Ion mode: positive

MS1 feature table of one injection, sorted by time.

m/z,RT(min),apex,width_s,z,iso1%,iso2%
528.319,6.34,1.4e4,2,2,41,-
559.383,6.34,1.3e4,3,-,-,-
576.655,6.34,8.5e3,2,-,-,-
618.245,6.34,5.5e3,4,-,-,-
570.354,6.34,1.1e4,3,1,27,-
604.438,6.34,4.6e3,3,-,-,-
304.654,6.34,3.3e3,2,2,43,-
592.339,6.34,2.7e3,2,-,-,-
365.134,6.35,1.1e4,4,1,21,-
272.666,6.35,4.4e3,3,2,48,-
532.618,6.35,8.6e3,2,-,-,-
553.311,6.35,7.2e3,3,1,28,-
606.304,6.35,5.5e3,3,1,30,-
299.166,6.35,5.4e3,4,-,-,-
322.630,6.35,3.7e3,3,-,-,-
555.292,6.35,3.0e3,5,-,-,-
560.406,6.36,7.2e3,4,1,28,-
255.140,6.36,3.4e3,3,-,-,-
233.187,6.36,2.6e3,2,-,-,-
437.200,6.36,7.5e3,4,-,-,-
435.308,6.36,5.1e3,4,2,54,-
488.583,6.36,5.1e3,2,-,-,-
516.383,6.37,1.0e4,3,1,26,-
509.285,6.37,6.4e3,4,1,30,-
472.358,6.37,1.6e4,4,-,-,-
399.772,6.37,5.4e3,3,-,-,-
160.986,6.37,2.7e3,6,-,-,-
142.976,6.38,1.8e4,7,-,-,-
271.154,6.38,8.9e3,3,1,18,-
184.002,6.38,6.8e3,4,-,-,-
465.259,6.38,5.3e3,4,1,26,-
405.465,6.38,4.5e3,2,-,-,-
315.177,6.38,4.5e3,4,-,-,-
531.267,6.38,3.5e3,3,-,-,-
377.209,6.38,3.5e3,4,1,25,-
337.106,6.38,3.3e3,4,-,-,-
428.332,6.38,1.4e4,4,1,22,-
167.011,6.38,8.3e3,7,-,-,-
255.942,6.38,7.2e3,6,-,-,-
384.307,6.38,6.6e3,5,1,23,-
337.271,6.38,6.0e3,5,1,25,-
272.933,6.38,5.0e3,6,-,-,-
225.908,6.38,4.6e3,8,-,-,-
547.229,6.38,3.9e3,4,-,-,-
227.127,6.38,3.2e3,5,-,-,-
317.206,6.39,1.5e4,3,-,-,-
408.291,6.39,1.4e4,3,1,27,8
430.273,6.39,5.4e3,3,1,28,-
356.279,6.39,4.9e3,4,-,-,-
167.549,6.39,2.9e3,38,-,-,-
318.214,6.39,2.8e3,3,-,-,-
143.996,6.39,9.8e3,7,-,-,-
232.927,6.39,3.7e3,6,-,-,-
198.939,6.39,3.7e3,6,-,-,-
84.959,6.40,1.9e4,7,-,-,-
303.231,6.40,3.8e3,3,-,-,-
82.014,6.40,3.8e3,39,-,-,-
231.907,6.40,3.1e3,7,-,-,-
237.002,6.40,3.0e3,4,-,-,-
327.250,6.40,3.0e3,5,-,-,-
165.045,6.40,2.9e3,7,-,-,-
282.903,6.40,2.6e3,6,-,-,-
507.295,6.40,3.1e3,6,2,38,-
125.082,6.41,3.9e3,10,-,-,-
301.076,6.41,2.9e3,8,-,-,-
504.305,6.42,1.1e4,3,1,22,-
572.369,6.42,4.4e3,3,1,39,-
316.226,6.42,2.9e3,2,-,-,-
587.160,6.43,3.7e3,3,-,-,-
648.211,6.43,3.1e3,3,1,42,-
603.232,6.43,3.0e3,3,-,-,-
278.604,6.44,1.1e4,3,-,-,-
301.608,6.44,1.0e4,3,2,30,-
279.096,6.44,9.4e3,3,-,-,-
725.554,6.44,8.0e3,7,1,45,-
470.383,6.44,7.5e3,2,-,-,-
581.249,6.44,7.3e3,2,1,19,-
586.239,6.44,5.9e3,3,-,-,-
780.548,6.44,5.3e3,8,1,42,-
568.335,6.44,4.9e3,2,-,-,-
287.608,6.44,4.9e3,3,-,-,-
564.259,6.44,4.5e3,3,1,55,-
366.172,6.44,3.5e3,4,2,38,-
310.101,6.44,3.1e3,4,-,-,-
293.618,6.44,2.8e3,3,2,51,-
810.595,6.44,2.8e3,9,-,-,-
498.230,6.44,2.0e4,3,-,-,-
457.202,6.44,1.8e4,2,1,20,-
536.228,6.44,1.2e4,3,1,36,42
518.755,6.44,1.0e4,2,1,12,-
510.267,6.44,8.2e3,2,2,60,-
481.930,6.44,5.7e3,2,-,-,-
491.792,6.44,5.4e3,2,2,51,-
981.587,6.44,4.7e3,3,-,-,-
502.519,6.44,3.6e3,2,-,-,-
261.626,6.44,3.6e3,3,-,-,-
527.241,6.44,3.2e3,3,2,51,-
321.208,6.44,2.9e3,7,-,-,-
308.293,6.45,1.8e4,3,1,22,-
757.908,6.45,5.6e3,2,2,83,-
252.640,6.45,4.8e3,3,-,-,-
419.251,6.45,4.5e3,4,-,-,-
475.415,6.45,3.8e3,3,-,-,-
516.236,6.45,3.3e3,4,-,-,-
539.277,6.45,8.4e3,2,2,57,-
959.603,6.45,7.4e3,3,1,55,-
630.314,6.45,4.6e3,5,-,-,-
778.935,6.45,3.8e3,3,2,97,-
508.755,6.45,3.3e3,2,-,-,-
265.253,6.45,2.7e3,4,-,-,-
629.315,6.46,1.9e4,5,1,22,-
512.314,6.46,7.9e3,3,2,63,-
531.289,6.46,4.2e3,3,2,51,-
528.363,6.46,7.6e3,4,-,-,-
757.920,6.46,5.7e3,2,2,71,-
283.265,6.46,4.8e3,3,-,-,-
644.261,6.46,4.7e3,5,-,-,-
489.767,6.46,3.4e3,3,2,46,-
628.290,6.46,2.7e3,5,-,-,-
497.248,6.47,1.4e4,3,2,46,-
322.631,6.47,1.3e4,5,2,38,-
289.658,6.47,1.1e4,5,2,31,-
623.297,6.47,9.1e3,5,1,28,-
470.286,6.47,6.8e3,2,2,68,-
282.652,6.47,5.2e3,4,-,-,-
917.597,6.47,5.1e3,3,1,41,-
435.220,6.47,4.3e3,3,-,-,-
271.650,6.47,3.4e3,2,-,-,-
939.565,6.47,3.3e3,3,-,-,-
290.639,6.47,3.1e3,4,-,-,-
770.957,6.47,3.1e3,3,2,88,-
759.577,6.47,3.0e3,3,-,-,-
373.870,6.47,2.9e3,3,3,54,-
426.567,6.47,1.9e4,2,-,-,-
524.007,6.47,1.6e4,2,-,-,-
491.311,6.47,1.2e4,2,2,65,-
239.636,6.47,1.1e4,2,-,-,-
184.072,6.47,8.3e3,4,-,-,-
177.957,6.47,6.6e3,6,-,-,-
230.638,6.47,6.4e3,4,-,-,-
477.780,6.47,4.0e3,3,-,-,-
533.840,6.47,3.5e3,2,-,-,-
552.317,6.47,3.5e3,4,2,61,-
715.896,6.47,3.4e3,2,2,83,-
240.099,6.47,3.2e3,6,-,-,-
331.621,6.47,2.6e3,7,-,-,-
439.795,6.48,1.8e4,2,-,-,-
913.530,6.48,1.5e4,2,1,44,13
420.287,6.48,1.5e4,3,1,20,-
417.234,6.48,1.5e4,3,1,18,-
474.230,6.48,1.4e4,4,-,-,-
364.260,6.48,7.7e3,4,-,-,-
717.942,6.48,6.6e3,2,2,72,-
736.913,6.48,6.3e3,1,2,78,-
510.285,6.48,6.0e3,2,2,58,-
314.641,6.48,5.7e3,6,2,45,-
590.327,6.48,5.2e3,4,-,-,-
508.284,6.48,5.0e3,3,-,-,-
875.586,6.48,4.4e3,3,1,42,-
395.254,6.48,3.9e3,4,-,-,-
507.284,6.48,3.9e3,4,-,-,-
415.194,6.48,3.5e3,3,-,-,-
331.128,6.48,3.3e3,5,-,-,-
694.888,6.48,3.0e3,2,2,62,-
728.932,6.48,2.9e3,2,2,89,-
285.297,6.48,2.8e3,2,-,-,-
509.286,6.48,2.7e3,4,-,-,-
476.371,6.48,1.9e4,3,1,27,-
257.598,6.48,9.1e3,3,2,29,-
539.239,6.48,7.5e3,4,1,27,-
247.630,6.48,7.5e3,4,2,27,-
251.149,6.48,6.6e3,3,-,-,-
476.746,6.48,6.1e3,3,-,-,-
451.212,6.48,6.1e3,4,1,20,-
468.253,6.48,3.8e3,2,2,79,-
449.785,6.48,3.7e3,3,-,-,-
870.491,6.48,3.2e3,3,-,-,-
240.622,6.48,3.1e3,4,-,-,-
345.169,6.48,3.0e3,3,-,-,-
260.658,6.49,1.4e4,2,-,-,-
257.601,6.49,8.9e3,4,2,29,-
494.217,6.49,6.9e3,3,1,41,45
231.138,6.49,2.9e3,3,-,-,-
506.273,6.49,8.3e3,4,-,-,-
539.246,6.49,7.4e3,4,1,28,-
544.229,6.49,3.8e3,3,-,-,-
645.278,6.49,2.9e3,4,-,-,-
530.323,6.50,1.5e4,3,1,25,-
448.341,6.50,3.0e3,5,-,-,-
564.296,6.50,2.7e3,3,-,-,-
198.940,6.51,1.0e4,2,-,-,-
101.950,6.51,8.0e3,2,-,-,-
151.035,6.51,6.2e3,11,-,-,-
280.097,6.51,5.8e3,2,-,-,-
316.066,6.51,3.0e3,2,-,-,-
548.370,6.52,6.5e3,3,1,31,-
327.290,6.52,3.4e3,3,-,-,-
428.333,6.52,3.3e3,16,-,-,-
305.662,6.53,1.4e4,3,2,33,-
300.991,6.53,7.6e3,4,1,17,-
363.319,6.53,5.0e3,3,-,-,-
400.305,6.53,3.9e3,5,1,25,-
301.609,6.53,2.8e3,4,-,-,-
272.666,6.54,5.1e3,4,-,-,-
637.265,6.54,3.0e3,6,-,-,-
406.272,6.55,1.2e4,3,1,19,-
399.177,6.55,8.1e3,3,-,-,-
259.153,6.55,3.5e3,3,-,-,-
231.907,6.55,2.6e3,2,-,-,-
468.307,6.55,1.5e4,5,1,21,-
371.100,6.55,4.2e3,3,1,38,-
355.067,6.55,3.8e3,3,1,35,-
490.286,6.55,3.1e3,4,-,-,-
621.302,6.55,2.8e3,3,1,31,-
412.092,6.56,7.0e3,3,-,-,-
301.140,6.56,6.2e3,5,-,-,-
255.942,6.56,6.2e3,9,-,-,-
128.019,6.56,4.9e3,32,-,-,-
414.354,6.56,4.9e3,3,1,31,-
790.556,6.56,3.0e3,48,1,39,-
398.364,6.56,6.2e3,3,1,30,-
239.969,6.56,4.6e3,3,-,-,-
508.299,6.56,2.7e3,3,-,-,-
167.011,6.57,7.9e3,32,-,-,-
184.002,6.57,6.2e3,22,-,-,-
239.966,6.57,4.4e3,3,-,-,-
217.104,6.57,3.7e3,4,-,-,-
232.927,6.57,3.2e3,11,-,-,-
574.311,6.57,3.1e3,4,-,-,-
283.265,6.58,3.2e3,2,-,-,-
400.270,6.59,3.2e3,5,2,31,-
326.378,6.60,8.2e3,3,1,22,-
461.230,6.61,2.9e3,2,-,-,-
824.536,6.61,3.2e3,3,-,-,-
528.304,6.62,4.1e3,3,-,-,-
501.229,6.62,3.7e3,3,-,-,-
658.472,6.62,3.0e3,3,-,-,-
483.286,6.62,1.1e4,3,2,51,-
243.644,6.62,8.6e3,4,2,47,-
270.609,6.62,7.6e3,5,-,-,-
441.208,6.62,5.4e3,4,1,20,-
520.234,6.62,5.0e3,4,1,39,51
446.304,6.62,3.2e3,5,-,-,-
464.814,6.62,3.1e3,2,-,-,-
464.703,6.63,1.6e4,3,-,-,-
530.359,6.63,1.4e4,3,1,25,-
273.667,6.63,1.3e4,2,2,32,-
292.300,6.63,1.1e4,4,1,21,-
482.235,6.63,1.0e4,4,-,-,-
443.244,6.63,7.9e3,4,-,-,-
270.605,6.63,7.6e3,5,-,-,-
565.254,6.63,5.4e3,4,1,24,-
274.165,6.63,3.8e3,4,-,-,-
632.215,6.63,3.6e3,3,1,34,-
446.297,6.63,3.2e3,4,-,-,-
385.379,6.63,1.5e4,3,1,27,-
414.358,6.63,1.5e4,3,1,25,-
440.409,6.63,6.2e3,3,1,30,-
780.539,6.63,5.9e3,4,-,-,-
525.310,6.63,3.8e3,3,2,44,-
324.326,6.64,5.5e3,3,1,24,-
310.308,6.64,4.3e3,3,-,-,-
614.447,6.64,3.7e3,3,1,31,-
810.587,6.64,2.8e3,6,-,-,-
632.325,6.64,4.1e3,4,1,33,-
234.040,6.64,3.1e3,16,-,-,-
253.633,6.65,1.0e4,3,2,28,-
490.287,6.65,9.2e3,3,1,30,-
463.211,6.65,4.4e3,3,-,-,-
451.297,6.66,2.6e3,4,-,-,-
309.277,6.66,4.4e3,3,-,-,-
736.478,6.67,7.1e3,4,1,37,-
125.085,6.67,4.4e3,10,-,-,-
297.239,6.67,2.6e3,5,-,-,-
283.661,6.67,3.7e3,2,-,-,-
445.338,6.67,2.9e3,2,-,-,-
255.945,6.68,5.9e3,4,-,-,-
594.304,6.68,4.6e3,3,-,-,-
478.327,6.68,4.0e3,9,-,-,-
412.778,6.68,3.2e3,15,-,-,-
316.631,6.68,2.8e3,3,-,-,-
766.535,6.68,2.8e3,3,1,41,-
400.276,6.68,3.2e3,3,-,-,-
445.332,6.69,3.0e3,7,-,-,-
234.037,6.69,3.0e3,2,-,-,-
692.457,6.69,6.6e3,4,1,37,-
415.303,6.69,5.2e3,3,1,24,-
125.082,6.69,4.5e3,8,-,-,-
528.304,6.69,4.3e3,3,1,25,-
272.639,6.69,4.3e3,3,-,-,-
410.347,6.70,3.2e3,4,-,-,-
150.101,6.70,3.0e3,21,-,-,-
151.096,6.70,1.0e4,3,1,10,-
343.224,6.70,8.1e3,3,1,25,-
394.349,6.70,5.3e3,3,1,23,-
389.218,6.70,4.6e3,3,1,22,-
722.504,6.70,4.2e3,4,1,45,-
366.321,6.70,3.3e3,3,1,28,-
172.111,6.70,3.0e3,3,2,26,-
345.194,6.71,3.2e3,3,-,-,-
360.362,6.71,3.0e3,3,1,33,-
243.644,6.72,2.6e3,4,-,-,-
228.233,6.72,1.2e4,3,-,-,-
478.388,6.72,1.0e4,3,1,34,-
464.531,6.72,9.0e3,3,-,-,-
678.475,6.72,6.1e3,4,1,34,-
252.136,6.72,4.6e3,3,2,33,-
292.301,6.72,3.2e3,4,1,29,-
542.441,6.73,1.1e4,3,1,33,-
648.431,6.73,5.7e3,4,1,36,-
261.127,6.73,2.7e3,10,-,-,-
762.592,6.74,2.6e3,24,-,-,-
453.314,6.74,2.0e4,4,-,-,-
245.635,6.74,8.6e3,4,2,30,-
474.294,6.74,7.6e3,5,1,21,-
490.260,6.74,4.3e3,3,-,-,-
426.357,6.74,3.3e3,4,-,-,-
634.449,6.75,9.1e3,4,1,31,-
447.214,6.75,3.7e3,5,1,26,-
261.130,6.76,2.8e3,2,-,-,-
134.117,6.76,3.7e3,28,-,-,-
337.104,6.76,3.5e3,29,-,-,-
590.426,6.77,1.0e4,4,1,30,7
604.406,6.77,4.8e3,4,1,34,-
343.288,6.77,3.7e3,2,-,-,-
234.037,6.77,3.1e3,3,-,-,-
218.151,6.77,2.6e3,32,-,-,-
494.320,6.77,1.4e4,6,-,-,-
231.907,6.77,2.6e3,25,-,-,-
239.966,6.78,4.6e3,15,1,24,-
669.418,6.78,2.8e3,3,-,-,-
546.396,6.79,1.1e4,4,1,30,-
272.933,6.79,4.1e3,30,-,-,-
677.343,6.79,6.8e3,3,-,-,-
598.388,6.79,3.3e3,3,-,-,-
551.354,6.79,3.3e3,4,1,27,-
762.599,6.79,2.8e3,3,-,-,-
536.370,6.80,1.2e4,4,-,-,-
394.269,6.80,6.8e3,3,1,26,-
239.962,6.80,4.8e3,3,-,-,-
560.380,6.80,4.5e3,4,1,32,-
512.312,6.80,3.5e3,3,1,29,-
372.276,6.80,3.3e3,6,-,-,-
504.341,6.80,2.8e3,4,-,-,-
485.234,6.80,2.7e3,3,-,-,-
110.008,6.80,9.3e3,32,-,-,-
502.374,6.80,7.0e3,5,1,29,-
534.390,6.80,3.5e3,5,-,-,-
226.157,6.80,3.0e3,3,-,-,-
126.989,6.80,2.7e3,25,-,-,-
185.114,6.81,4.8e3,31,-,-,-
463.299,6.82,6.2e3,4,-,-,-
255.942,6.82,5.9e3,16,-,-,-
313.273,6.82,3.9e3,7,-,-,-
151.035,6.82,3.4e3,15,-,-,-
232.927,6.82,3.3e3,18,-,-,-
82.018,6.82,2.7e3,3,-,-,-
282.907,6.82,2.7e3,8,-,-,-
523.231,6.82,2.6e3,7,-,-,-
419.275,6.83,7.0e3,4,-,-,-
458.344,6.83,4.5e3,4,1,24,-
472.396,6.83,4.2e3,3,1,26,-
437.194,6.83,3.0e3,33,-,-,-
375.250,6.84,5.9e3,4,1,18,-
360.361,6.85,1.4e4,3,1,24,-
474.294,6.85,9.5e3,3,1,23,-
245.635,6.85,8.3e3,3,-,-,-
516.357,6.85,3.4e3,4,1,28,-
447.214,6.85,4.3e3,3,-,-,-
574.387,6.86,1.1e4,3,1,34,-
306.669,6.86,2.8e3,3,-,-,-
722.514,6.86,3.6e3,4,1,50,-
391.280,6.87,3.1e3,3,1,40,-
566.275,6.88,3.9e3,3,1,35,-
269.643,6.88,3.2e3,2,-,-,-
518.255,6.88,2.8e3,4,-,-,-
520.271,6.88,1.8e4,3,1,19,-
477.228,6.88,1.1e4,3,-,-,-
482.549,6.88,4.6e3,2,-,-,-
538.240,6.88,3.3e3,2,1,35,47
310.313,6.88,2.7e3,2,-,-,-
273.163,6.88,2.6e3,4,-,-,-
184.072,6.90,7.4e3,3,-,-,-
608.322,6.90,1.0e4,3,1,30,8
524.605,6.90,7.1e3,2,-,-,-
562.325,6.90,3.8e3,3,1,36,-
240.099,6.90,3.0e3,3,-,-,-
282.673,6.90,2.9e3,3,2,56,-
490.328,6.91,5.9e3,4,-,-,-
476.372,6.91,4.5e3,3,-,-,-
323.639,6.91,4.3e3,3,2,32,-
506.356,6.91,3.4e3,4,-,-,-
290.665,6.91,3.0e3,4,2,33,-
240.102,6.91,3.0e3,3,-,-,-
364.254,6.91,2.9e3,4,-,-,-
705.588,6.91,3.2e3,5,-,-,-
225.911,6.93,7.5e3,19,-,-,-
776.571,6.93,4.0e3,3,-,-,-
625.390,6.94,4.6e3,23,-,-,-
398.760,6.94,3.1e3,16,2,58,-
